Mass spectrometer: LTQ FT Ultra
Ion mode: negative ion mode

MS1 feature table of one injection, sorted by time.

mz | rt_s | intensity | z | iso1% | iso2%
428.120 | 437 | 4.7e3 | - | - | -
421.078 | 437 | 4.5e3 | - | - | -
450.105 | 437 | 4.4e3 | - | - | -
407.110 | 437 | 3.9e3 | - | - | -
408.094 | 437 | 3.8e3 | - | - | -
469.147 | 437 | 3.7e3 | - | - | -
503.177 | 437 | 2.7e3 | - | - | -
398.081 | 437 | 2.6e3 | - | - | -
447.151 | 437 | 2.4e3 | - | - | -
513.137 | 437 | 2.2e3 | - | - | -
213.242 | 437 | 2.0e3 | - | - | -
213.253 | 437 | 2.0e3 | - | - | -
381.131 | 439 | 3.2e3 | - | - | -
190.488 | 439 | 2.6e3 | - | - | -
351.072 | 439 | 2.5e3 | - | - | -
357.083 | 441 | 5.4e3 | - | - | -
379.115 | 441 | 3.9e3 | - | - | -
501.089 | 441 | 3.6e3 | - | - | -
545.115 | 441 | 3.1e3 | - | - | -
425.157 | 441 | 3.0e3 | - | - | -
402.112 | 441 | 2.6e3 | - | - | -
517.193 | 441 | 2.6e3 | - | - | -
599.199 | 441 | 2.5e3 | - | - | -
533.142 | 441 | 2.2e3 | - | - | -
496.110 | 443 | 4.0e3 | - | - | -
482.167 | 443 | 3.2e3 | - | - | -
481.110 | 443 | 3.0e3 | - | - | -
493.110 | 443 | 2.9e3 | - | - | -
535.110 | 443 | 2.8e3 | - | - | -
213.254 | 443 | 1.9e3 | - | - | -
438.105 | 445 | 5.6e3 | - | - | -
394.115 | 445 | 5.0e3 | - | - | -
456.151 | 445 | 3.3e3 | - | - | -
615.157 | 445 | 3.2e3 | - | - | -
496.118 | 445 | 3.0e3 | - | - | -
465.068 | 445 | 2.8e3 | - | - | -
498.162 | 445 | 2.7e3 | - | - | -
587.126 | 445 | 2.4e3 | - | - | -
469.110 | 445 | 2.1e3 | - | - | -
213.246 | 445 | 2.1e3 | - | - | -
437.073 | 446 | 5.9e3 | - | - | -
423.141 | 446 | 5.1e3 | - | - | -
398.110 | 446 | 4.6e3 | - | - | -
395.146 | 446 | 3.1e3 | - | - | -
609.183 | 446 | 2.6e3 | - | - | -
483.162 | 446 | 2.2e3 | - | - | -
655.189 | 446 | 2.1e3 | - | - | -
514.157 | 446 | 2.0e3 | - | - | -
403.125 | 448 | 5.8e3 | - | - | -
410.110 | 448 | 5.5e3 | - | - | -
396.094 | 448 | 4.0e3 | - | - | -
455.131 | 448 | 2.9e3 | - | - | -
405.131 | 448 | 2.8e3 | - | - | -
490.148 | 448 | 2.7e3 | - | - | -
625.142 | 448 | 2.6e3 | - | - | -
299.114 | 448 | 2.4e3 | - | - | -
567.100 | 448 | 2.4e3 | - | - | -
603.194 | 448 | 2.1e3 | - | - | -
213.252 | 448 | 2.1e3 | - | - | -
439.136 | 450 | 5.0e3 | - | - | -
507.126 | 450 | 4.0e3 | - | - | -
523.157 | 450 | 3.7e3 | - | - | -
367.067 | 450 | 3.2e3 | - | - | -
555.099 | 450 | 3.1e3 | - | - | -
492.115 | 450 | 2.5e3 | - | - | -
378.120 | 450 | 2.4e3 | - | - | -
597.110 | 450 | 2.1e3 | - | - | -
393.131 | 452 | 5.3e3 | - | - | -
462.152 | 452 | 3.0e3 | - | - | -
549.162 | 452 | 2.9e3 | - | - | -
423.057 | 452 | 2.8e3 | - | - | -
386.118 | 452 | 2.7e3 | - | - | -
436.089 | 452 | 2.0e3 | - | - | -
385.078 | 454 | 5.7e3 | - | - | -
411.141 | 454 | 3.2e3 | - | - | -
482.103 | 454 | 3.2e3 | - | - | -
488.150 | 454 | 2.8e3 | - | - | -
629.173 | 454 | 2.6e3 | - | - | -
627.194 | 454 | 2.5e3 | - | - | -
461.121 | 454 | 2.2e3 | - | - | -
502.165 | 454 | 2.0e3 | - | - | -
500.141 | 456 | 3.0e3 | - | - | -
434.157 | 456 | 2.5e3 | - | - | -
436.135 | 456 | 2.2e3 | - | - | -
445.099 | 457 | 5.7e3 | - | - | -
510.133 | 457 | 4.0e3 | - | - | -
489.152 | 457 | 3.4e3 | - | - | -
476.168 | 457 | 3.3e3 | - | - | -
500.113 | 457 | 2.9e3 | - | - | -
545.115 | 457 | 2.8e3 | - | - | -
436.162 | 457 | 2.6e3 | - | - | -
414.105 | 457 | 2.6e3 | - | - | -
379.104 | 459 | 5.7e3 | - | - | -
495.078 | 459 | 5.0e3 | - | - | -
473.094 | 459 | 5.0e3 | - | - | -
470.131 | 459 | 4.6e3 | - | - | -
609.147 | 459 | 4.0e3 | - | - | -
397.126 | 459 | 3.3e3 | - | - | -
429.068 | 459 | 3.1e3 | - | - | -
540.144 | 459 | 2.8e3 | - | - | -
